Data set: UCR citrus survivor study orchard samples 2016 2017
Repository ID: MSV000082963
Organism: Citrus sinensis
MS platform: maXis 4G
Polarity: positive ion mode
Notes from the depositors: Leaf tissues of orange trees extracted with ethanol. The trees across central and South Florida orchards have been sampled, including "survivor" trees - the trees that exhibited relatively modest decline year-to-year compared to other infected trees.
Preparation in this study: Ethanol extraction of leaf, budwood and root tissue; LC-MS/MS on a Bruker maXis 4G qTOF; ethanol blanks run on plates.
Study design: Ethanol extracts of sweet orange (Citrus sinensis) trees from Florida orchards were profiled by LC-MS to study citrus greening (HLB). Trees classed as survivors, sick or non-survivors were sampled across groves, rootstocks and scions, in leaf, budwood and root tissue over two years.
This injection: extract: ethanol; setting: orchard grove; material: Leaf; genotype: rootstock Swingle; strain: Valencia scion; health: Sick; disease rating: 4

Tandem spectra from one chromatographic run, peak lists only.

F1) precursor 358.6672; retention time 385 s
95.0525 12
95.0880 9
109.0636 9
112.9913 7
113.0911 7
121.1018 9
132.0115 10
149.0073 15
156.0342 8
163.0775 7
167.9358 8
173.0126 7
179.0516 11
186.1164 12
189.8872 9
192.0259 13
203.0195 8
205.0376 15
213.1321 7
227.0574 7
237.0282 8
237.0577 10
266.8644 9
270.1427 14
277.1382 13
279.0241 7
286.8581 7
293.0570 25
294.0630 11
311.0649 25
317.1773 15
326.0846 8
346.0652 11
349.3677 7
356.3653 10
358.6695 100

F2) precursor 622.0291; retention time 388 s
130.0494 11
226.9689 6
229.1429 7
246.1471 6
287.9170 6
296.2603 7
303.0428 8
317.1676 6
320.8513 6
322.0728 7
323.1575 6
325.1595 7
349.9682 6
353.0877 7
353.1712 5
393.9605 9
395.9594 7
405.2119 10
415.9476 8
417.8356 6
420.7684 7
430.0202 5
450.1968 5
474.2235 5
482.8357 5
483.0916 5
485.1128 6
505.2022 5
540.0007 13
549.2390 8
558.0126 10
561.0546 7
595.2620 5
596.2679 5
617.0235 5
622.0271 100

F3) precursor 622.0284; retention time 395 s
125.9947 9
149.9484 5
203.0529 5
212.9317 5
239.0033 5
245.9312 4
272.9396 6
274.9345 4
283.0202 18
284.0195 5
287.9500 5
309.9473 4
337.2733 4
338.2748 7
352.9654 4
357.9584 4
365.1214 6
371.1713 5
372.8862 5
373.1827 5
393.2520 4
395.9658 4
408.8369 4
410.0605 6
411.9876 5
415.9693 6
482.9771 4
530.1044 5
537.3219 5
540.0084 11
540.7433 5
558.0039 6
565.2244 5
619.2828 29
620.3002 6
622.0296 100

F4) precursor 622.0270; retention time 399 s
161.1357 5
184.9958 6
207.1342 5
208.9224 6
213.1285 4
226.9434 4
226.9794 5
228.9022 5
228.9303 4
232.9349 5
264.9444 4
267.9362 8
300.0921 4
331.9511 8
332.9060 4
337.1081 6
349.9738 5
361.8192 5
365.1247 9
371.9826 7
411.9737 4
425.1642 4
427.0674 4
435.1491 4
438.8398 4
438.9221 8
455.9887 6
465.1137 5
466.3318 10
473.9929 4
490.7225 6
540.0090 17
558.0104 4
575.8421 4
618.3057 4
622.0305 100

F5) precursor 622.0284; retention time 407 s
109.1033 6
132.9891 5
193.0130 5
202.9775 5
245.9329 5
247.9307 5
248.9599 7
250.9311 5
254.9268 8
267.9468 7
269.9355 7
274.9120 6
287.9460 9
291.9460 5
292.8441 6
312.9484 5
333.0702 5
337.1190 6
340.0158 7
352.9416 5
366.0616 7
384.1060 6
393.9697 7
396.1909 8
437.2701 5
450.9779 6
460.2333 9
477.9600 5
478.0044 7
491.2666 6
506.2611 5
520.7693 6
540.0073 8
558.9729 5
619.2822 13
622.0297 100

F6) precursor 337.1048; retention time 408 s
139.1461 2
142.0793 3
175.1455 3
184.1052 3
196.1032 2
196.7663 2
203.1268 2
210.0188 1
227.0033 1
229.0857 2
233.9202 2
251.0110 2
254.9379 1
287.1147 2
290.0854 3
291.1894 2
296.0712 3
303.0281 3
310.0667 2
315.1137 3
318.9728 2
330.9135 1
331.0418 2
335.1250 14
335.2217 2
337.1046 100

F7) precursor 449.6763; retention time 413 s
84.0442 37
130.0519 36
177.0348 6
212.1095 4
231.2121 4
232.0520 4
239.1038 4
243.0458 14
243.1183 8
244.0473 8
244.0863 5
252.0540 5
252.0958 14
268.1363 6
273.1077 8
274.1126 4
275.1035 5
282.1154 5
312.1241 4
355.1445 7
401.1904 5
402.6539 4
430.1715 4
432.1292 4
433.1692 4
440.6754 5
441.1608 6
442.1604 8
445.1909 7
448.1622 4
449.6800 100

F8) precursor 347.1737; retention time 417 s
119.0879 16
121.1022 7
125.0631 9
130.9991 18
135.0039 9
135.0206 9
149.0110 8
155.1490 11
156.0354 51
167.0225 10
188.9855 11
191.0350 9
209.0120 6
210.0106 13
215.0502 11
237.0606 11
243.1747 15
254.9859 12
266.1448 11
268.9703 8
275.0061 9
275.1304 8
292.9122 6
293.0562 9
311.0688 24
314.0933 11
329.1660 9
331.2127 9
345.0479 12
345.1732 9
347.1706 100

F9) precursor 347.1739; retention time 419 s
140.0786 11
158.9995 10
166.8712 15
191.0392 16
191.8956 9
205.0598 5
213.0473 5
228.0563 12
237.0606 12
249.0632 9
302.9194 9
305.0047 9
345.2370 18
347.1733 100

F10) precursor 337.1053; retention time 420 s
144.1901 7
216.9824 5
224.8473 5
246.9566 4
251.2036 3
253.0194 8
259.0995 11
299.1741 9
304.9630 6
308.1784 6
331.1727 4
335.0213 3
335.1051 6
335.1643 6
335.2158 6
337.1079 100

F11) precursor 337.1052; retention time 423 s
80.9361 2
164.1490 3
175.9487 4
183.0146 3
184.0725 3
187.0300 6
191.1385 3
195.0471 4
204.1851 6
205.1584 3
234.1296 4
260.0565 3
265.1353 3
281.0551 5
287.0397 2
302.2649 3
313.0068 8
334.0819 5
335.0826 5
335.1142 5
335.1773 5
337.1050 100

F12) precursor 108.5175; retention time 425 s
77.9986 78
87.0044 100
96.0036 93
